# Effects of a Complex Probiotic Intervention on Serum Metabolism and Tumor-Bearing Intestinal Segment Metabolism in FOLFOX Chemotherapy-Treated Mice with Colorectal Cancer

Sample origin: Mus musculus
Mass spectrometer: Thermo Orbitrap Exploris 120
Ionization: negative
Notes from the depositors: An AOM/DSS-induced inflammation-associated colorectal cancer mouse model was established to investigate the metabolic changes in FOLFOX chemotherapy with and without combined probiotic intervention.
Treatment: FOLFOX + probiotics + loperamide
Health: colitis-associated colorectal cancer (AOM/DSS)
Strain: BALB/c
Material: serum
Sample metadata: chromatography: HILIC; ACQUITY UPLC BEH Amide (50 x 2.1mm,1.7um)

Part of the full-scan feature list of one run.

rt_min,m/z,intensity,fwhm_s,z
0.97,765.506,1.5e5,17,-
0.97,198.113,1.2e5,17,-
0.97,187.041,1.2e5,21,-
0.97,295.007,1.1e5,5,-
0.97,467.936,1.1e5,6,-
0.97,257.238,1.0e5,11,-
0.97,934.599,1.0e5,7,-
0.97,483.910,1.0e5,5,-
0.97,135.045,8.3e4,9,-
0.98,137.986,6.1e5,23,-
0.98,345.118,5.6e5,5,-
0.98,149.027,1.9e5,12,-
0.98,262.092,1.5e5,5,-
0.98,206.048,1.4e5,13,-
0.98,285.097,1.2e5,3,-
0.98,233.154,1.2e5,25,-
0.98,128.046,1.0e5,5,-
0.98,239.058,9.5e4,9,-
0.98,722.510,9.4e4,13,-
0.98,234.975,9.0e4,9,-
0.98,961.623,8.3e4,5,-
0.99,99.008,1.1e6,11,-
0.99,290.087,2.0e5,5,-
0.99,286.068,2.0e5,11,-
0.99,109.040,1.9e5,27,-
0.99,893.611,1.7e5,13,-
0.99,147.066,1.6e5,11,-
0.99,308.097,1.4e5,12,-
0.99,128.035,1.4e5,15,-
0.99,194.045,1.3e5,16,-
0.99,355.019,1.3e5,7,-
0.99,341.109,1.2e5,5,-
0.99,144.030,1.1e5,23,-
0.99,597.302,1.1e5,13,-
0.99,900.593,1.0e5,15,-
0.99,962.629,1.0e5,5,1
0.99,242.175,9.7e4,9,-
0.99,171.051,9.4e4,9,-
1.00,202.071,1.1e6,5,1
1.00,118.059,7.0e5,14,-
1.00,847.623,2.0e5,13,-
1.00,265.066,1.7e5,5,-
1.00,238.048,1.4e5,4,-
1.00,445.206,1.3e5,6,-
1.00,601.409,1.1e5,17,-
1.00,124.040,1.0e5,13,-
1.00,112.040,8.2e4,3,-
1.00,143.107,7.9e4,9,-
1.00,351.218,7.6e4,6,-
1.00,890.588,6.4e4,6,-
1.01,125.024,9.4e5,10,1
1.01,295.102,6.9e5,11,-
1.01,205.159,3.1e5,24,-
1.01,227.053,2.4e5,10,-
1.01,145.050,1.7e5,11,-
1.01,186.055,1.2e5,13,-
1.01,351.056,1.0e5,5,-
1.01,181.011,1.0e5,7,-
1.01,309.081,9.7e4,8,-
1.01,361.235,7.3e4,5,-
1.01,231.076,6.3e4,7,-
1.02,577.300,1.6e5,13,-
1.02,593.271,1.2e5,18,-
1.02,898.584,1.2e5,7,-
1.02,380.173,1.0e5,11,-
1.02,95.025,1.0e5,12,-
1.02,242.021,8.1e4,7,-
1.02,228.159,7.9e4,5,-
1.03,235.973,3.6e5,13,-
1.03,313.237,2.7e5,9,-
1.03,242.069,2.1e5,5,-
1.03,308.116,1.2e5,3,-
1.03,914.549,1.0e5,10,-
1.03,237.006,8.7e4,7,-
1.03,162.055,8.5e4,9,-
1.03,255.159,8.2e4,7,-
1.03,254.219,6.6e4,4,-
1.03,267.089,6.5e4,5,-
1.04,240.035,8.5e5,25,-
1.04,159.029,5.6e5,11,-
1.04,168.033,2.7e5,6,-
1.04,199.058,2.7e5,9,-
1.04,478.292,2.0e5,13,-
1.04,191.082,1.7e5,5,-
1.04,310.113,1.5e5,9,-
1.04,363.216,1.4e5,16,-
1.04,363.250,1.1e5,6,-
1.04,158.988,1.1e5,11,-
1.04,143.071,1.0e5,11,-
1.04,179.038,1.0e5,9,-
1.04,259.042,9.8e4,5,-
1.04,174.992,9.5e4,8,-
1.04,116.035,8.8e4,9,-
1.04,231.977,8.7e4,10,-
1.04,136.991,7.9e4,4,-
1.04,365.266,7.6e4,5,-
1.04,173.071,6.0e4,3,-
1.06,137.035,3.9e5,5,-
1.06,480.308,1.7e5,15,-
1.06,354.118,1.7e5,12,-
1.06,594.377,1.6e5,15,-
1.06,143.991,1.4e5,10,-
1.06,226.047,1.2e5,9,-
1.06,199.169,1.1e5,18,-
1.06,465.303,8.1e4,6,-
1.06,353.208,7.9e4,3,-
1.06,255.239,6.2e4,5,-
1.07,217.002,1.6e6,16,1
1.07,872.689,3.6e5,17,-
1.07,201.025,3.6e5,18,-
1.07,162.939,1.9e5,10,-
1.07,926.610,1.1e5,7,-
1.07,870.676,1.1e5,8,-
1.07,555.316,9.9e4,3,-
1.07,114.019,9.6e4,13,-
1.07,789.611,9.1e4,11,-
1.07,203.128,8.2e4,3,-
1.07,137.024,7.8e4,5,-
1.07,253.018,7.2e4,3,-
1.07,269.211,7.0e4,5,-
1.08,156.990,1.3e6,11,1
1.08,146.965,1.2e6,11,-
1.08,267.107,7.4e5,7,1
1.08,327.092,4.6e5,5,-
1.08,253.071,2.2e5,5,-
1.08,433.316,2.0e5,5,-
1.08,223.019,1.4e5,11,-
1.08,251.058,1.2e5,5,-
1.08,165.055,8.5e4,7,-
1.08,167.034,8.4e4,3,-
1.09,405.284,4.3e5,5,1
1.09,863.625,4.1e5,7,1
1.09,377.268,3.8e5,6,1
1.09,212.040,3.2e5,5,-
1.09,431.300,2.3e5,5,-
1.09,239.076,2.3e5,5,-
1.09,476.276,2.1e5,9,-
1.09,835.593,2.1e5,9,1
1.09,429.284,2.0e5,4,-
1.09,527.320,1.8e5,4,-
1.09,177.022,1.7e5,11,-
1.09,163.060,1.7e5,6,-
1.09,191.001,1.5e5,5,-
1.09,891.658,1.4e5,6,-
1.09,72.017,1.2e5,5,-
1.09,594.879,1.1e5,11,-
1.09,134.047,1.0e5,7,-
1.09,192.051,1.0e5,9,-
1.09,341.268,9.0e4,7,-
1.09,153.016,7.6e4,9,-
1.09,802.570,6.5e4,7,-
1.10,299.097,1.2e6,5,1
1.10,865.640,6.8e5,7,1
1.10,135.066,1.7e5,4,-
1.10,873.700,1.5e5,9,-
1.10,593.369,1.4e5,11,-
1.10,580.362,1.3e5,13,2
1.10,511.253,1.1e5,4,-
1.10,186.113,9.3e4,6,-
1.11,325.064,9.0e5,3,-
1.11,331.077,7.4e5,3,-
1.11,111.019,7.3e5,3,-
1.11,94.925,6.2e5,4,-
1.11,867.656,4.3e5,7,1
1.11,361.124,3.3e5,3,-
1.11,341.038,2.6e5,3,-
1.11,151.049,1.7e5,4,-
1.11,118.969,1.4e5,4,-
1.11,223.081,1.3e5,6,-
1.11,448.135,1.0e5,3,-
1.11,182.988,7.8e4,11,-
1.12,303.082,1.4e6,3,1
1.12,487.130,6.3e5,3,-
1.12,236.092,5.6e5,7,1
1.12,301.020,4.1e5,3,-
1.12,116.972,3.8e5,5,-
1.12,316.993,2.4e5,3,-
1.12,424.196,2.1e5,7,-
1.12,132.946,1.6e5,4,-
1.12,114.936,1.0e5,5,-
1.12,339.253,9.9e4,9,-
1.12,329.189,8.3e4,6,-
1.13,361.201,1.1e6,8,1
1.13,119.946,1.0e6,5,-
1.13,230.024,9.1e5,13,-
1.13,111.019,8.3e5,3,-
1.13,121.944,3.7e5,5,-
1.13,183.006,3.7e5,13,-
1.13,135.920,3.2e5,5,-
1.13,605.269,3.2e5,3,-
1.13,110.024,2.8e5,4,-
1.13,452.277,2.5e5,7,-
1.13,367.044,2.1e5,3,-
1.13,870.621,2.1e5,9,1
1.13,768.529,2.0e5,7,-
1.13,898.541,2.0e5,12,-
1.13,209.948,1.9e5,6,-
1.13,192.958,1.8e5,3,-
1.13,189.003,1.6e5,7,-
1.13,244.058,1.4e5,4,-
1.13,160.024,1.3e5,19,-
1.13,765.566,1.2e5,6,-
1.13,137.917,1.1e5,3,-
1.13,284.774,1.0e5,3,-
1.13,152.035,9.8e4,3,-
1.13,469.099,7.2e4,6,-
1.14,228.993,1.8e6,14,-
1.14,369.227,8.0e5,13,1
1.14,200.056,5.5e5,5,-
1.14,369.060,5.2e5,4,-
1.14,199.037,5.1e5,6,-
1.14,123.902,4.5e5,13,-
1.14,737.535,3.8e5,7,1
1.14,395.098,2.3e5,18,-
1.14,135.894,2.2e5,12,-
1.14,878.517,2.2e5,3,1
1.14,166.860,2.0e5,3,-
1.14,899.551,2.0e5,4,-
1.14,168.857,1.9e5,4,-
1.14,152.883,1.9e5,3,-
1.14,150.886,1.7e5,4,-
1.14,297.073,1.7e5,27,-
1.14,347.083,1.7e5,5,-
1.14,161.008,1.6e5,7,-
1.14,300.747,1.5e5,3,-
1.14,894.492,1.4e5,3,-
1.14,171.888,1.3e5,3,-
1.14,182.949,1.3e5,3,-
1.14,898.489,1.1e5,3,-
1.14,345.154,1.0e5,7,-
1.14,286.771,1.0e5,3,-
1.14,213.030,9.4e4,3,-
1.14,221.029,8.1e4,7,-
1.14,173.885,7.9e4,3,-
1.15,110.898,1.8e6,11,-
1.15,820.560,1.7e6,9,1
1.15,794.541,1.6e6,10,1
1.15,840.529,9.6e5,11,1
1.15,816.529,6.6e5,11,1
1.15,844.559,5.7e5,6,-
1.15,811.550,5.7e5,10,1
1.15,96.922,5.3e5,14,-
1.15,868.558,4.4e5,7,1
1.15,867.610,3.5e5,8,-
1.15,846.564,3.2e5,5,-
1.15,112.895,2.9e5,11,-
1.15,405.203,2.7e5,13,-
1.15,850.486,2.5e5,4,1
1.15,413.245,2.5e5,12,-
1.15,144.869,2.4e5,12,-
1.15,146.866,2.2e5,10,-
1.15,866.462,1.8e5,5,-
1.15,397.177,1.5e5,10,-
1.15,868.462,1.5e5,5,-
1.15,427.261,1.4e5,3,-
1.15,552.307,1.3e5,11,-
1.15,182.929,1.3e5,3,-
1.15,917.536,1.2e5,3,-
1.15,915.523,1.1e5,3,-
1.15,88.059,8.5e4,3,-
1.17,307.083,3.7e5,3,-
1.17,222.026,2.8e5,9,-
1.17,401.100,2.0e5,3,-
1.17,281.014,1.5e5,7,-
1.17,201.034,1.4e5,9,-
1.17,167.833,1.3e5,4,-
1.17,508.339,1.2e5,11,-
1.17,661.052,8.5e4,3,-
1.18,253.018,3.1e5,5,-
1.19,398.103,9.3e4,5,-
1.20,97.965,1.9e5,10,-
1.21,1051.680,1.8e5,31,-
1.21,354.984,1.4e5,19,-
1.21,1062.021,1.2e5,5,-
1.21,587.993,1.1e5,16,-
1.21,904.256,8.6e4,3,-
1.22,308.072,7.6e5,5,-
1.22,676.332,1.7e5,29,-
1.22,162.842,1.6e5,13,-
1.22,764.670,1.4e5,13,-
1.22,229.996,1.3e5,12,-
1.22,606.993,1.2e5,13,-
1.23,311.222,1.0e6,12,1
1.23,245.077,7.8e5,5,-
1.23,193.978,7.1e5,20,-
1.23,874.004,4.2e5,29,-
1.23,197.972,3.8e5,30,-
1.23,144.969,3.3e5,30,-
1.23,498.989,2.9e5,23,-
1.23,641.661,2.6e5,7,-
1.23,499.655,2.5e5,18,-
1.23,329.481,2.5e5,18,-
1.23,834.009,2.5e5,9,-
1.23,223.996,2.5e5,13,-
1.23,875.336,2.4e5,29,-
1.23,212.032,2.2e5,13,-
1.23,803.333,2.1e5,27,-
1.23,819.005,2.1e5,4,-
1.23,766.002,2.1e5,21,-
1.23,301.981,2.1e5,12,-
1.23,552.658,1.9e5,15,-
1.23,677.663,1.9e5,11,-
1.23,800.005,1.9e5,28,-
1.23,836.338,1.7e5,4,-
1.23,164.839,1.7e5,15,-
1.23,371.075,1.5e5,3,-
1.23,185.003,1.5e5,10,-
1.23,170.022,1.5e5,12,-
1.23,303.979,1.5e5,17,-
1.23,952.016,1.4e5,5,-
1.23,873.666,1.3e5,17,-
1.23,819.669,1.3e5,19,-
1.23,661.327,1.3e5,3,-
1.23,657.998,1.3e5,22,-
1.23,847.013,1.2e5,5,-
1.23,243.027,1.1e5,19,-
1.23,490.488,9.8e4,3,-
1.24,140.975,1.0e6,31,-
1.24,195.975,7.5e5,30,-
1.24,836.006,7.5e5,30,-
1.24,836.673,6.8e5,28,1
1.24,837.338,6.7e5,30,1
1.24,70.946,6.6e5,31,-
1.24,694.665,5.1e5,29,-
1.24,980.676,5.0e5,29,-
1.24,693.999,4.6e5,19,1
1.24,873.338,4.5e5,29,-
1.24,872.007,3.8e5,13,-
1.24,89.969,3.6e5,30,-
1.24,498.324,3.3e5,11,-
1.24,693.333,3.2e5,30,-
1.24,783.669,2.8e5,29,-
1.24,800.670,2.5e5,29,-
1.24,640.996,2.3e5,11,-
1.24,659.329,2.3e5,23,-
1.24,925.676,2.2e5,29,-
1.24,1080.511,2.2e5,27,-
1.24,925.011,2.2e5,14,-
1.24,497.658,2.2e5,16,-
1.24,150.025,2.1e5,5,-
1.24,500.321,1.9e5,29,-
1.24,198.953,1.8e5,9,-
1.24,841.333,1.7e5,27,-
1.24,804.000,1.7e5,22,-
1.24,409.984,1.6e5,17,-
1.24,553.323,1.5e5,29,-
1.24,604.995,1.4e5,25,-
1.24,106.922,1.4e5,18,-
1.24,214.996,1.4e5,10,-
1.24,516.657,1.3e5,15,-
1.24,248.979,1.3e5,9,-
1.24,870.010,1.2e5,5,-
1.25,142.998,1.2e6,12,-
1.25,142.972,9.6e5,30,-
1.25,136.891,6.0e5,12,-
1.25,72.943,5.4e5,30,-
1.25,148.028,5.1e5,6,-
1.25,259.021,4.3e5,12,-
1.25,1049.350,4.3e5,29,-
1.25,132.867,3.9e5,20,-
1.25,227.999,3.9e5,13,-
1.25,231.027,3.7e5,13,-
1.25,229.011,3.5e5,13,-
1.25,92.025,3.0e5,5,-
1.25,785.997,2.7e5,5,3
1.25,802.002,2.6e5,29,-
1.25,200.032,2.6e5,11,-
1.25,356.981,2.4e5,9,-
1.25,977.347,2.4e5,29,-
1.25,1031.682,2.2e5,29,-
1.25,660.660,2.1e5,10,-
1.25,659.996,2.1e5,15,-
1.25,517.988,2.0e5,29,-
1.25,941.513,2.0e5,29,-
1.25,355.983,1.9e5,13,-
1.25,328.483,1.9e5,23,-
1.25,929.005,1.8e5,30,-
1.25,818.339,1.8e5,11,-
1.25,979.010,1.8e5,16,-
1.25,517.323,1.7e5,21,-
1.25,464.985,1.6e5,14,-
1.25,288.921,1.6e5,5,-
1.25,676.997,1.6e5,30,-
1.25,500.986,1.6e5,17,-
1.25,243.008,1.5e5,14,-
1.25,496.992,1.5e5,5,-
1.25,841.997,1.5e5,17,-
1.25,1017.674,1.5e5,17,-
1.25,217.011,1.5e5,3,-
1.25,804.665,1.4e5,7,-
1.25,261.019,1.3e5,11,-
1.25,639.664,1.3e5,6,-
1.25,607.658,1.2e5,6,-
1.25,427.652,1.1e5,5,-
1.27,1050.015,7.9e5,29,-
1.27,136.028,7.1e5,5,-
1.27,241.011,3.8e5,17,-
1.27,227.043,3.2e5,13,-
1.27,834.675,2.9e5,12,3
1.27,1013.348,2.6e5,27,-
